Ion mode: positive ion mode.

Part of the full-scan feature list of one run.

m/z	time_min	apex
112.050	1.76	9.4e3
293.074	1.76	5.6e3
272.936	1.77	4.7e3
134.117	1.78	1.2e4
79.018	1.78	7.7e3
309.167	1.78	6.6e3
255.945	1.79	8.2e3
328.143	1.79	5.5e3
185.023	1.80	7.3e3
257.979	1.80	6.5e3
436.252	1.81	5.2e3
297.108	1.82	2.1e4
192.066	1.83	1.3e4
146.060	1.83	7.5e3
209.091	1.83	7.0e3
136.075	1.83	5.1e3
167.013	1.84	9.4e3
218.974	1.84	4.2e3
129.979	1.84	4.0e3
236.083	1.85	3.0e4
321.111	1.85	9.8e3
154.044	1.85	8.1e3
138.091	1.85	5.1e3
125.005	1.85	4.7e3
94.042	1.85	4.3e3
218.977	1.85	4.2e3
224.097	1.85	3.5e4
124.076	1.85	2.6e4
142.043	1.85	2.2e4
299.466	1.85	1.9e4
281.144	1.85	1.8e4
603.258	1.85	7.6e3
150.082	1.85	4.6e3
170.063	1.85	4.0e3
193.057	1.85	3.9e3
351.164	1.86	8.5e3
100.076	1.86	7.0e3
467.574	1.86	4.4e3
486.547	1.86	4.0e3
327.060	1.87	3.5e4
334.520	1.87	2.1e4
668.029	1.87	1.9e4
338.048	1.87	1.2e4
388.007	1.87	1.0e4
346.533	1.87	9.2e3
263.354	1.87	8.3e3
330.060	1.87	7.4e3
383.009	1.87	6.9e3
374.007	1.87	5.1e3
250.148	1.87	4.2e3
375.551	1.87	4.0e3
653.110	1.87	3.4e4
136.062	1.87	2.0e4
278.071	1.87	1.3e4
397.014	1.87	8.1e3
347.046	1.87	5.6e3
269.358	1.87	4.3e3
413.205	1.87	4.3e3
556.004	1.88	1.4e4
335.058	1.88	1.4e4
518.057	1.88	1.2e4
324.058	1.88	7.3e3
405.009	1.88	5.9e3
420.080	1.88	5.4e3
464.083	1.88	4.9e3
135.029	1.88	4.2e3
153.041	1.88	1.2e4
363.034	1.88	8.7e3
517.527	1.88	5.1e3
307.061	1.88	5.1e3
396.006	1.88	4.9e3
574.013	1.88	4.4e3
498.555	1.89	1.6e4
707.046	1.89	8.5e3
284.157	1.89	5.8e3
462.002	1.89	4.3e3
479.579	1.89	2.4e4
310.176	1.89	1.7e4
291.069	1.89	7.0e3
499.049	1.89	6.4e3
487.577	1.89	5.0e3
506.548	1.89	4.3e3
245.058	1.90	1.4e4
254.161	1.90	8.3e3
487.039	1.90	7.2e3
468.063	1.90	6.0e3
486.286	1.90	4.5e3
935.128	1.90	3.9e3
149.060	1.90	3.4e4
102.046	1.90	2.6e4
91.054	1.90	2.4e4
654.094	1.90	2.2e4
131.049	1.90	1.5e4
77.038	1.90	1.3e4
267.029	1.90	1.3e4
188.068	1.90	1.1e4
204.034	1.90	1.0e4
302.001	1.90	9.8e3
333.990	1.90	8.8e3
234.059	1.90	7.9e3
